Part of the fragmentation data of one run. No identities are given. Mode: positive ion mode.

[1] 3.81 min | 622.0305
m/z | Relative intensity
:--- | :---
622.028 | 100
562.274 | 9
549.291 | 8
540.008 | 9
495.138 | 14
459.101 | 17
459.064 | 12
415.054 | 10
394.970 | 8
348.360 | 8
254.135 | 11
239.022 | 9
228.151 | 8
195.068 | 11

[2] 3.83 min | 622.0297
m/z | Relative intensity
:--- | :---
622.033 | 100
585.132 | 12
540.005 | 16
512.026 | 12
477.988 | 12
434.105 | 14
415.080 | 17
381.993 | 12
323.111 | 12
292.958 | 17
277.104 | 12
253.094 | 13
205.984 | 15
199.089 | 12

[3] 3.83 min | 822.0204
m/z | Relative intensity
:--- | :---
822.026 | 100
682.528 | 21
666.305 | 28
654.070 | 22
646.183 | 27
599.215 | 21
570.149 | 21
513.003 | 20
498.956 | 23
473.326 | 20
443.267 | 27
412.938 | 20
401.873 | 20
389.125 | 32

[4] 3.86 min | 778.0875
m/z | Relative intensity
:--- | :---
747.134 | 10
695.089 | 9
694.994 | 21
693.995 | 100
628.292 | 10
608.316 | 11
584.257 | 9
581.627 | 13
575.962 | 12
476.928 | 13
468.311 | 10
426.873 | 10
417.106 | 9
412.415 | 15

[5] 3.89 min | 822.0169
m/z | Relative intensity
:--- | :---
822.014 | 100
749.349 | 16
732.147 | 15
701.338 | 19
679.207 | 19
616.268 | 20
582.113 | 18
567.061 | 22
564.747 | 17
544.961 | 19
491.076 | 25
428.183 | 20
383.064 | 16
257.052 | 23

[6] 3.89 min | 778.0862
m/z | Relative intensity
:--- | :---
759.369 | 13
741.847 | 16
721.216 | 14
695.024 | 15
693.990 | 100
691.026 | 17
681.039 | 14
647.376 | 14
635.137 | 14
577.261 | 16
540.052 | 14
506.836 | 18
480.860 | 13
435.320 | 15

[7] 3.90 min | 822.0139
m/z | Relative intensity
:--- | :---
822.017 | 100
661.979 | 20
638.757 | 22
625.591 | 18
612.268 | 20
599.178 | 18
589.102 | 21
583.071 | 28
527.226 | 17
494.978 | 19
485.017 | 19
464.047 | 17
391.259 | 18
363.666 | 22

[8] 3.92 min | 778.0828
m/z | Relative intensity
:--- | :---
702.734 | 12
693.986 | 100
637.233 | 12
626.021 | 18
613.278 | 11
594.605 | 12
566.013 | 13
554.632 | 15
474.714 | 12
391.243 | 12
379.032 | 12
355.996 | 16
319.956 | 16
258.045 | 14

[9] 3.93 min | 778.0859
m/z | Relative intensity
:--- | :---
726.234 | 20
694.992 | 28
693.986 | 100
678.986 | 17
641.257 | 18
610.105 | 16
577.304 | 17
550.811 | 16
531.620 | 17
515.217 | 18
513.544 | 18
475.186 | 16
430.108 | 18
294.079 | 23

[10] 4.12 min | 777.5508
m/z | Relative intensity
:--- | :---
736.033 | 35
714.160 | 20
694.997 | 23
693.997 | 100
615.085 | 26
563.217 | 19
533.097 | 20
507.056 | 23
504.076 | 17
487.056 | 32
445.101 | 18
440.182 | 26
343.024 | 17
249.078 | 18

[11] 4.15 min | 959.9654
m/z | Relative intensity
:--- | :---
958.002 | 100
853.692 | 16
779.967 | 17
765.068 | 20
740.659 | 18
732.117 | 17
704.051 | 16
631.054 | 20
602.618 | 17
516.185 | 16
507.482 | 17
485.858 | 20
480.007 | 20
370.151 | 23

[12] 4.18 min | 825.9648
m/z | Relative intensity
:--- | :---
825.964 | 100
822.026 | 13
793.157 | 4
738.154 | 4
679.157 | 4
635.251 | 4
633.087 | 4
620.968 | 6
617.126 | 8
615.067 | 6
498.898 | 4
456.064 | 5
447.101 | 5
206.973 | 5

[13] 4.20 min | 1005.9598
m/z | Relative intensity
:--- | :---
1005.960 | 100
944.001 | 85
936.826 | 14
922.006 | 26
836.964 | 19
832.271 | 15
745.032 | 16
743.115 | 18
692.938 | 15
675.106 | 14
659.078 | 14
530.326 | 17
513.159 | 16
498.487 | 13

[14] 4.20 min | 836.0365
m/z | Relative intensity
:--- | :---
836.033 | 100
809.030 | 14
808.000 | 100
707.307 | 12
687.902 | 13
627.773 | 11
611.785 | 12
523.079 | 12
507.769 | 12
453.320 | 13
440.663 | 11
382.141 | 15
369.149 | 11
251.150 | 13

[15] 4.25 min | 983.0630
m/z | Relative intensity
:--- | :---
949.419 | 15
923.009 | 19
922.005 | 100
902.130 | 17
837.298 | 13
795.693 | 13
761.142 | 11
660.174 | 18
604.205 | 12
555.298 | 15
525.284 | 12
485.128 | 12
345.204 | 13
275.056 | 11

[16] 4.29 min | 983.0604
m/z | Relative intensity
:--- | :---
951.237 | 10
923.007 | 22
922.008 | 100
909.541 | 13
815.172 | 11
739.857 | 12
675.220 | 12
638.067 | 11
627.191 | 10
597.897 | 12
470.405 | 12
395.477 | 12
238.122 | 11
235.131 | 10

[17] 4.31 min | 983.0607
m/z | Relative intensity
:--- | :---
946.486 | 10
923.006 | 39
922.004 | 100
918.054 | 10
854.192 | 11
790.747 | 10
662.121 | 15
648.553 | 11
594.602 | 10
569.289 | 11
526.507 | 10
497.110 | 11
476.868 | 10
445.509 | 11

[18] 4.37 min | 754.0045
m/z | Relative intensity
:--- | :---
724.129 | 10
713.958 | 26
712.948 | 21
711.960 | 100
626.674 | 11
596.059 | 14
594.223 | 11
571.394 | 15
569.170 | 11
543.272 | 12
509.095 | 10
475.308 | 10
337.911 | 11
333.221 | 10

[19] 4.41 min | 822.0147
m/z | Relative intensity
:--- | :---
822.018 | 100
672.041 | 16
613.050 | 26
583.226 | 16
542.718 | 16
535.004 | 21
513.323 | 28
438.098 | 19
426.871 | 16
394.836 | 17
344.934 | 16
304.903 | 24
289.036 | 16
269.064 | 25

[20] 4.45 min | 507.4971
m/z | Relative intensity
:--- | :---
504.333 | 65
489.907 | 40
454.934 | 54
433.487 | 100
424.480 | 88
419.062 | 39
404.492 | 59
395.485 | 95
387.042 | 47
312.975 | 61
307.073 | 50
283.164 | 53
210.041 | 44
203.185 | 55

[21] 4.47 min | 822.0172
m/z | Relative intensity
:--- | :---
822.011 | 100
699.116 | 16
695.289 | 14
690.269 | 14
638.162 | 20
626.919 | 17
618.202 | 17
560.273 | 19
512.136 | 15
499.876 | 17
474.089 | 24
319.065 | 15
250.136 | 17
212.062 | 18

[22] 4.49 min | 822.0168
m/z | Relative intensity
:--- | :---
822.016 | 100
770.379 | 11
693.944 | 13
660.652 | 11
633.528 | 11
621.046 | 11
598.967 | 13
595.929 | 13
571.915 | 9
528.270 | 21
417.157 | 12
366.947 | 11
357.900 | 9
216.125 | 13

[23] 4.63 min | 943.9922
m/z | Relative intensity
:--- | :---
943.999 | 100
902.009 | 11
865.355 | 12
849.396 | 10
836.105 | 12
831.146 | 11
533.033 | 10
518.980 | 14
480.479 | 15
441.488 | 14
424.470 | 19
386.471 | 12
313.125 | 11
257.848 | 10

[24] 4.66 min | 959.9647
m/z | Relative intensity
:--- | :---
957.987 | 100
957.906 | 10
862.242 | 11
856.834 | 10
630.585 | 14
519.119 | 12
512.302 | 11
480.997 | 15
434.033 | 14
433.480 | 14
424.469 | 19
364.142 | 10
343.120 | 10
215.142 | 15

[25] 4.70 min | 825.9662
m/z | Relative intensity
:--- | :---
825.970 | 100
823.021 | 6
822.006 | 12
765.297 | 5
695.936 | 5
681.129 | 4
645.182 | 5
608.685 | 7
605.106 | 5
600.132 | 5
595.176 | 6
568.839 | 5
357.911 | 4
240.053 | 5

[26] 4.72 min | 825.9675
m/z | Relative intensity
:--- | :---
825.968 | 100
823.027 | 6
822.000 | 7
770.978 | 5
715.048 | 6
693.928 | 6
661.061 | 5
648.965 | 5
613.061 | 5
577.318 | 6
568.870 | 5
494.320 | 5
438.331 | 5
235.202 | 5

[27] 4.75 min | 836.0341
m/z | Relative intensity
:--- | :---
836.031 | 57
809.031 | 25
808.985 | 30
808.000 | 100
730.317 | 22
701.409 | 22
675.561 | 17
675.132 | 18
675.070 | 24
578.815 | 21
557.240 | 16
543.209 | 17
420.444 | 24
250.798 | 22

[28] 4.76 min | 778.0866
m/z | Relative intensity
:--- | :---
725.136 | 9
693.989 | 100
587.927 | 10
576.335 | 10
576.015 | 9
559.295 | 11
479.135 | 9
465.912 | 13
458.032 | 10
430.761 | 10
404.970 | 11
325.048 | 10
253.027 | 10
183.012 | 13

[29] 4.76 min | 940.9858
m/z | Relative intensity
:--- | :---
901.992 | 100
840.785 | 61
783.856 | 59
771.519 | 61
753.206 | 68
658.229 | 73
609.307 | 66
585.200 | 61
480.503 | 76
451.475 | 74
424.474 | 76
417.184 | 71
355.113 | 61
267.164 | 61

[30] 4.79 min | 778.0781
m/z | Relative intensity
:--- | :---
695.029 | 14
694.985 | 12
693.996 | 100
643.275 | 12
630.497 | 20
579.168 | 15
503.309 | 15
473.026 | 13
387.912 | 14
362.151 | 20
338.275 | 16
295.033 | 14
232.003 | 16
215.020 | 17

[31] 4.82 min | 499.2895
m/z | Relative intensity
:--- | :---
499.290 | 100
483.312 | 16
437.197 | 13
420.291 | 13
389.224 | 9
374.869 | 13
363.116 | 13
355.871 | 10
317.164 | 9
311.270 | 11
269.130 | 11
255.100 | 10
201.163 | 13
181.101 | 11

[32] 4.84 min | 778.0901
m/z | Relative intensity
:--- | :---
725.366 | 11
694.995 | 17
693.991 | 100
676.883 | 14
673.334 | 11
597.266 | 13
585.183 | 9
499.078 | 9
491.108 | 11
439.063 | 10
421.893 | 10
384.111 | 11
286.074 | 12
187.020 | 11

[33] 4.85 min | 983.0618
m/z | Relative intensity
:--- | :---
967.306 | 9
930.091 | 9
923.023 | 16
922.010 | 100
835.093 | 9
803.071 | 9
756.141 | 10
700.821 | 9
698.095 | 10
693.180 | 10
629.224 | 10
528.286 | 9
457.154 | 13
446.183 | 9

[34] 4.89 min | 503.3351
m/z | Relative intensity
:--- | :---
503.342 | 100
483.303 | 22
467.320 | 20
458.334 | 31
457.335 | 20
441.275 | 17
421.310 | 17
365.198 | 18
349.053 | 17
339.240 | 21
273.185 | 29
235.174 | 19
189.164 | 19
173.146 | 19

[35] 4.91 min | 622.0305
m/z | Relative intensity
:--- | :---
622.029 | 100
575.288 | 7
540.007 | 10
509.497 | 6
491.259 | 5
455.983 | 8
450.005 | 7
444.314 | 12
435.427 | 6
426.748 | 5
382.235 | 9
375.231 | 6
341.106 | 6
266.141 | 5

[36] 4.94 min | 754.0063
m/z | Relative intensity
:--- | :---
713.957 | 32
712.997 | 16
711.964 | 100
671.283 | 15
605.379 | 23
574.995 | 16
514.062 | 20
481.265 | 18
477.940 | 23
463.042 | 17
459.109 | 16
323.093 | 14
317.261 | 14
189.162 | 16

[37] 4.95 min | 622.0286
m/z | Relative intensity
:--- | :---
622.030 | 100
614.674 | 15
589.280 | 8
557.947 | 8
546.761 | 8
540.997 | 9
540.000 | 17
519.991 | 9
512.349 | 9
477.983 | 15
473.661 | 8
393.080 | 13
368.868 | 12
351.115 | 8

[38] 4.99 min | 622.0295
m/z | Relative intensity
:--- | :---
622.025 | 100
620.251 | 9
558.008 | 11
557.308 | 9
542.011 | 8
539.996 | 21
483.190 | 9
430.930 | 10
430.240 | 13
393.227 | 11
365.702 | 9
313.111 | 9
284.127 | 15
279.105 | 13

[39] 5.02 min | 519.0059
m/z | Relative intensity
:--- | :---
517.305 | 32
498.495 | 35
483.325 | 50
482.501 | 35
465.311 | 62
452.003 | 35
443.004 | 47
433.945 | 44
424.475 | 100
395.478 | 36
354.244 | 34
306.986 | 33
257.102 | 32
233.158 | 38

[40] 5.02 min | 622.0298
m/z | Relative intensity
:--- | :---
622.027 | 100
571.085 | 10
560.826 | 11
540.002 | 14
528.987 | 11
507.504 | 10
476.000 | 12
411.987 | 15
399.858 | 11
391.044 | 11
359.065 | 10
312.967 | 11
271.126 | 11
254.094 | 10

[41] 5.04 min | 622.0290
m/z | Relative intensity
:--- | :---
622.024 | 100
554.490 | 11
527.201 | 10
525.206 | 9
517.257 | 13
513.611 | 15
510.996 | 10
493.216 | 23
478.025 | 11
463.098 | 9
455.984 | 9
405.293 | 9
333.001 | 11
324.106 | 9

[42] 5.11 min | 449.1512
m/z | Relative intensity
:--- | :---
433.139 | 8
396.098 | 10
394.082 | 17
393.087 | 41
366.858 | 9
355.026 | 11
338.025 | 12
337.087 | 8
337.021 | 100
324.105 | 9
309.215 | 9
278.096 | 9
226.050 | 9
205.088 | 9

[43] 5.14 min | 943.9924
m/z | Relative intensity
:--- | :---
943.989 | 100
911.343 | 5
761.226 | 5
681.164 | 6
664.613 | 6
649.677 | 6
507.493 | 7
480.482 | 13
480.118 | 5
450.976 | 6
450.150 | 5
442.481 | 6
419.956 | 5
248.949 | 9

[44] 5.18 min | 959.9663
m/z | Relative intensity
:--- | :---
958.000 | 100
941.522 | 13
929.759 | 12
757.943 | 14
756.736 | 12
711.306 | 12
697.552 | 14
665.088 | 14
604.977 | 12
555.732 | 14
542.211 | 12
492.258 | 12
444.913 | 12
406.973 | 14

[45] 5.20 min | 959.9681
m/z | Relative intensity
:--- | :---
957.987 | 100
921.995 | 21
909.187 | 14
852.851 | 12
775.743 | 12
714.719 | 13
683.140 | 13
644.861 | 13
588.045 | 13
521.263 | 18
501.276 | 17
454.849 | 14
445.222 | 12
329.104 | 13

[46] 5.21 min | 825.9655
m/z | Relative intensity
:--- | :---
825.967 | 100
822.021 | 22
797.129 | 7
783.955 | 7
711.231 | 6
650.732 | 9
607.318 | 6
581.717 | 6
537.191 | 5
482.775 | 6
427.028 | 6
401.026 | 7
352.955 | 6
335.224 | 6

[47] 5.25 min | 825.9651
m/z | Relative intensity
:--- | :---
825.967 | 100
823.026 | 7
822.067 | 6
822.022 | 11
693.954 | 10
692.000 | 4
691.089 | 4
684.895 | 5
641.047 | 4
497.006 | 6
485.134 | 6
454.033 | 4
312.761 | 5
295.199 | 7

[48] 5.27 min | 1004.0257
m/z | Relative intensity
:--- | :---
945.414 | 12
943.992 | 100
864.285 | 13
843.331 | 17
843.133 | 12
744.202 | 12
719.940 | 13
688.205 | 12
610.971 | 13
508.136 | 11
469.245 | 12
394.241 | 18
385.229 | 11
382.853 | 16

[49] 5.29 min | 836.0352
m/z | Relative intensity
:--- | :---
836.033 | 72
809.016 | 25
808.011 | 100
758.951 | 18
736.961 | 16
731.367 | 17
697.277 | 21
666.348 | 18
645.145 | 19
481.275 | 19
461.249 | 16
375.884 | 21
297.242 | 16
289.040 | 18

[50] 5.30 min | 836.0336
m/z | Relative intensity
:--- | :---
836.033 | 59
809.005 | 17
808.282 | 15
808.001 | 100
715.891 | 13
659.190 | 10
629.119 | 12
602.963 | 10
498.315 | 13
485.140 | 19
442.749 | 12
410.984 | 10
363.814 | 12
362.012 | 11

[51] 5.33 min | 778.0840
m/z | Relative intensity
:--- | :---
695.002 | 11
693.987 | 100
633.110 | 12
619.740 | 17
616.927 | 16
539.073 | 10
510.659 | 13
435.167 | 12
409.163 | 32
381.366 | 13
315.165 | 12
276.977 | 12
269.042 | 13
216.027 | 11

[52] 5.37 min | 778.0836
m/z | Relative intensity
:--- | :---
743.303 | 14
695.030 | 15
693.990 | 100
627.526 | 14
576.730 | 20
550.234 | 13
535.220 | 14
524.786 | 17
505.562 | 15
457.162 | 15
450.076 | 16
376.068 | 15
279.096 | 14
245.160 | 16

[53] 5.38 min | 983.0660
m/z | Relative intensity
:--- | :---
922.987 | 18
922.007 | 100
878.007 | 8
831.085 | 8
816.360 | 8
779.327 | 8
755.932 | 9
695.884 | 10
669.962 | 10
555.750 | 8
514.298 | 11
513.096 | 10
504.111 | 10
485.330 | 8

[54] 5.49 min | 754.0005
m/z | Relative intensity
:--- | :---
714.042 | 9
713.950 | 34
711.955 | 100
711.709 | 9
686.965 | 7
624.108 | 7
514.836 | 7
479.179 | 9
457.962 | 8
406.030 | 9
404.852 | 8
402.845 | 11
357.081 | 7
294.972 | 12

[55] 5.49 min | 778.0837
m/z | Relative intensity
:--- | :---
693.988 | 100
684.937 | 13
661.929 | 13
636.259 | 22
619.624 | 18
617.052 | 20
517.074 | 21
512.008 | 17
498.868 | 14
497.942 | 15
467.084 | 16
443.299 | 14
323.940 | 12
223.060 | 17

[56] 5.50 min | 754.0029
m/z | Relative intensity
:--- | :---
739.039 | 12
714.039 | 13
713.947 | 45
712.950 | 21
711.957 | 100
668.993 | 12
663.918 | 13
635.324 | 12
608.264 | 17
597.906 | 12
523.992 | 16
490.186 | 16
444.172 | 13
382.837 | 12

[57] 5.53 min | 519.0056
m/z | Relative intensity
:--- | :---
500.332 | 14
499.306 | 100
460.491 | 17
453.304 | 42
451.492 | 15
442.489 | 18
433.477 | 21
395.477 | 42
386.474 | 36
382.259 | 14
368.965 | 30
349.199 | 16
348.982 | 16
237.147 | 14

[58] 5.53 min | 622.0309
m/z | Relative intensity
:--- | :---
622.031 | 100
603.285 | 8
558.010 | 7
513.293 | 11
435.737 | 12
378.858 | 10
371.957 | 11
361.198 | 7
344.965 | 9
338.880 | 11
331.962 | 14
269.939 | 10
262.971 | 8
254.875 | 8

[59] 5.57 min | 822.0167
m/z | Relative intensity
:--- | :---
822.014 | 100
784.271 | 42
693.994 | 47
693.942 | 47
610.086 | 43
585.284 | 43
584.319 | 69
548.698 | 51
546.367 | 46
534.256 | 49
488.841 | 56
488.049 | 70
361.935 | 46
331.229 | 49

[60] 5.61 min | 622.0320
m/z | Relative intensity
:--- | :---
622.027 | 100
608.401 | 19
557.145 | 11
539.005 | 19
471.228 | 18
466.308 | 12
444.200 | 14
412.713 | 15
395.256 | 11
373.169 | 13
337.199 | 14
271.067 | 14
191.173 | 12
186.132 | 12

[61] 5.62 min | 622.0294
m/z | Relative intensity
:--- | :---
558.028 | 74
557.917 | 45
540.016 | 51
536.222 | 54
458.267 | 46
435.172 | 50
413.975 | 43
375.164 | 56
321.040 | 42
316.014 | 61
308.833 | 43
274.917 | 44
231.207 | 55
185.134 | 100

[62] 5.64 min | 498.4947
m/z | Relative intensity
:--- | :---
483.305 | 17
445.257 | 14
400.329 | 12
399.323 | 100
386.988 | 13
383.173 | 14
381.315 | 45
331.202 | 15
317.814 | 15
297.195 | 12
269.194 | 17
255.176 | 14
227.177 | 13
227.139 | 12

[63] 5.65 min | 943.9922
m/z | Relative intensity
:--- | :---
943.998 | 100
902.029 | 8
833.170 | 7
822.850 | 7
806.889 | 7
758.165 | 8
723.787 | 8
636.219 | 7
631.585 | 8
442.992 | 9
432.483 | 7
426.983 | 7
424.480 | 7
380.858 | 8

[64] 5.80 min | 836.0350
m/z | Relative intensity
:--- | :---
836.026 | 100
808.998 | 17
808.000 | 83
747.079 | 16
743.225 | 14
725.009 | 16
717.011 | 14
703.250 | 17
676.003 | 24
573.094 | 21
438.190 | 15
437.201 | 30
261.031 | 23
249.163 | 17

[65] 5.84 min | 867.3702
m/z | Relative intensity
:--- | :---
845.845 | 3
782.308 | 3
747.311 | 3
615.052 | 4
533.171 | 3
493.286 | 4
489.133 | 4
455.168 | 12
454.170 | 13
453.169 | 100
451.210 | 3
438.207 | 4
437.191 | 8
369.193 | 3

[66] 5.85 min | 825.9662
m/z | Relative intensity
:--- | :---
825.960 | 100
823.010 | 8
694.997 | 4
673.133 | 7
654.281 | 5
577.327 | 5
562.232 | 5
439.199 | 9
437.193 | 43
362.929 | 5
328.204 | 6
326.027 | 6
316.065 | 4
300.111 | 5

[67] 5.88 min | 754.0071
m/z | Relative intensity
:--- | :---
714.959 | 9
713.956 | 37
712.942 | 9
711.953 | 100
696.220 | 10
676.920 | 9
628.992 | 10
609.785 | 13
591.056 | 9
453.021 | 10
451.116 | 9
437.194 | 14
397.229 | 10
214.878 | 11

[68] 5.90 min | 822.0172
m/z | Relative intensity
:--- | :---
822.012 | 100
719.350 | 26
686.302 | 32
641.059 | 31
591.793 | 28
506.827 | 29
461.262 | 25
459.201 | 35
437.049 | 35
410.737 | 30
409.055 | 39
403.185 | 26
383.054 | 31
261.215 | 36

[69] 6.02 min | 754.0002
m/z | Relative intensity
:--- | :---
714.960 | 21
713.953 | 15
711.960 | 100
678.370 | 15
641.984 | 15
613.035 | 23
597.875 | 13
579.931 | 17
558.011 | 14
437.187 | 23
407.143 | 20
381.050 | 15
304.951 | 15
279.232 | 21

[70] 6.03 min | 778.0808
m/z | Relative intensity
:--- | :---
745.526 | 14
719.153 | 15
694.991 | 21
693.994 | 100
689.252 | 15
689.000 | 15
542.101 | 15
527.988 | 15
512.753 | 18
502.113 | 14
437.468 | 16
409.675 | 18
237.155 | 32
205.029 | 14

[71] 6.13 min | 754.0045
m/z | Relative intensity
:--- | :---
714.973 | 22
713.944 | 21
711.958 | 100
705.039 | 12
652.995 | 13
601.008 | 18
579.947 | 21
536.057 | 14
509.317 | 14
350.183 | 14
345.932 | 12
334.974 | 14
272.043 | 12
227.970 | 13

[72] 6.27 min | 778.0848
m/z | Relative intensity
:--- | :---
706.272 | 11
693.990 | 100
648.135 | 14
648.102 | 13
619.025 | 12
612.165 | 11
561.981 | 13
506.989 | 10
505.247 | 12
504.610 | 10
477.867 | 11
457.219 | 13
325.276 | 12
274.911 | 18

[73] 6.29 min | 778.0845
m/z | Relative intensity
:--- | :---
694.993 | 16
693.990 | 100
642.697 | 12
635.079 | 12
590.158 | 16
589.967 | 13
522.253 | 11
461.198 | 14
460.847 | 13
458.199 | 11
419.017 | 13
292.212 | 10
209.141 | 14
184.075 | 26

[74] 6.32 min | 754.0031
m/z | Relative intensity
:--- | :---
743.844 | 7
713.949 | 18
711.955 | 100
635.971 | 8
535.614 | 10
510.544 | 10
505.003 | 6
472.205 | 7
452.324 | 10
449.236 | 9
441.273 | 7
409.156 | 7
320.048 | 7
253.123 | 9

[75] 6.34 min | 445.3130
m/z | Relative intensity
:--- | :---
445.310 | 100
443.350 | 10
429.305 | 8
405.390 | 6
403.182 | 13
341.230 | 10
326.973 | 7
320.010 | 5
310.991 | 7
299.167 | 8
295.190 | 5
246.142 | 6
227.138 | 3

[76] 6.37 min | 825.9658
m/z | Relative intensity
:--- | :---
825.970 | 100
804.352 | 8
709.005 | 8
613.106 | 7
608.856 | 8
598.013 | 8
552.282 | 11
467.331 | 11
409.351 | 7
333.027 | 9
274.980 | 8
245.891 | 7
229.981 | 11
177.026 | 7

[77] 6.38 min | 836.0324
m/z | Relative intensity
:--- | :---
836.028 | 92
833.381 | 16
808.997 | 32
808.002 | 100
798.369 | 13
755.762 | 13
684.912 | 19
547.735 | 14
488.202 | 15
484.521 | 16
459.867 | 14
372.994 | 13
335.976 | 19
177.055 | 15

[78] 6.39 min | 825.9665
m/z | Relative intensity
:--- | :---
825.972 | 100
822.029 | 14
811.146 | 10
756.258 | 9
652.352 | 9
629.070 | 9
522.248 | 9
480.134 | 9
393.177 | 11
379.196 | 13
352.073 | 13
333.206 | 10
282.086 | 9
277.153 | 10

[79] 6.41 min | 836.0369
m/z | Relative intensity
:--- | :---
836.032 | 67
809.005 | 12
807.998 | 100
667.240 | 10
613.516 | 14
568.317 | 15
549.175 | 13
519.089 | 15
463.300 | 14
375.260 | 11
311.197 | 11
302.141 | 15
250.969 | 17
240.238 | 10

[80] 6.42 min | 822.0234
m/z | Relative intensity
:--- | :---
766.227 | 75
607.081 | 98
589.425 | 98
588.547 | 66
587.185 | 77
539.279 | 91
533.408 | 76
351.222 | 74
337.284 | 71
298.217 | 67
293.211 | 100
283.898 | 75
249.051 | 81
239.234 | 87

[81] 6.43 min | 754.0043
m/z | Relative intensity
:--- | :---
713.953 | 55
712.072 | 9
711.959 | 100
660.276 | 10
613.080 | 8
579.925 | 16
538.701 | 9
498.327 | 8
492.280 | 10
468.809 | 10
430.826 | 9
360.962 | 9
333.208 | 14
253.059 | 12

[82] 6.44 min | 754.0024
m/z | Relative intensity
:--- | :---
719.244 | 11
714.952 | 29
713.956 | 36
711.959 | 100
710.990 | 12
691.383 | 11
645.190 | 16
617.302 | 16
572.230 | 11
518.429 | 12
515.853 | 11
510.987 | 15
464.090 | 12
277.095 | 14

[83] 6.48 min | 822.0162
m/z | Relative intensity
:--- | :---
822.010 | 100
820.372 | 20
819.433 | 18
641.189 | 19
592.067 | 20
534.207 | 26
495.583 | 22
490.126 | 19
467.105 | 20
466.929 | 18
444.051 | 18
438.838 | 17
385.129 | 18
284.853 | 31

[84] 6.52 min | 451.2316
m/z | Relative intensity
:--- | :---
451.229 | 100
394.324 | 13
358.940 | 14
352.117 | 9
333.002 | 15
313.285 | 12
283.087 | 11
266.164 | 15
263.197 | 13
263.045 | 7
260.170 | 10
224.997 | 7
203.179 | 17
182.943 | 6

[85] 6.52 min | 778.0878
m/z | Relative intensity
:--- | :---
693.983 | 100
602.155 | 16
562.291 | 16
518.954 | 18
445.177 | 16
421.112 | 20
372.978 | 19
371.087 | 20
362.200 | 17
356.204 | 27
306.988 | 26
253.136 | 16
250.194 | 16
184.074 | 20

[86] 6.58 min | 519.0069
m/z | Relative intensity
:--- | :---
507.991 | 11
500.348 | 11
480.454 | 13
468.989 | 16
453.965 | 11
442.481 | 34
424.471 | 28
386.473 | 22
339.277 | 12
294.067 | 12
283.208 | 13
261.042 | 14
203.103 | 11
184.074 | 100

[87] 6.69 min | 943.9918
m/z | Relative intensity
:--- | :---
943.990 | 100
907.108 | 15
902.028 | 15
802.893 | 18
792.020 | 13
706.396 | 12
671.359 | 16
627.770 | 13
621.274 | 12
483.385 | 13
460.984 | 16
394.884 | 17
307.222 | 13
277.015 | 12

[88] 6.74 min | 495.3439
m/z | Relative intensity
:--- | :---
495.345 | 100
477.119 | 13
451.363 | 25
433.931 | 13
396.207 | 15
391.339 | 13
386.035 | 15
367.984 | 19
338.048 | 21
287.209 | 11
278.859 | 12
272.269 | 19
218.152 | 16
184.073 | 20

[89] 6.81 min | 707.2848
m/z | Relative intensity
:--- | :---
560.956 | 13
532.673 | 13
484.728 | 16
481.058 | 11
442.668 | 11
415.320 | 12
389.017 | 11
372.120 | 14
366.138 | 14
365.135 | 100
331.132 | 12
308.032 | 10
228.949 | 15
205.043 | 10

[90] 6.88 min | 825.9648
m/z | Relative intensity
:--- | :---
825.969 | 100
822.002 | 9
762.979 | 7
741.027 | 8
636.333 | 8
632.303 | 7
627.881 | 7
587.228 | 7
547.714 | 7
413.041 | 6
329.234 | 7
326.909 | 8
323.156 | 7
184.073 | 7

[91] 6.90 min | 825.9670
m/z | Relative intensity
:--- | :---
825.964 | 100
822.037 | 13
822.010 | 14
802.412 | 8
791.022 | 10
788.463 | 8
722.655 | 8
691.283 | 9
674.162 | 9
645.732 | 8
364.193 | 8
291.280 | 11
257.110 | 11
184.078 | 12

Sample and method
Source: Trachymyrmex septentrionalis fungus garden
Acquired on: maXis
Sample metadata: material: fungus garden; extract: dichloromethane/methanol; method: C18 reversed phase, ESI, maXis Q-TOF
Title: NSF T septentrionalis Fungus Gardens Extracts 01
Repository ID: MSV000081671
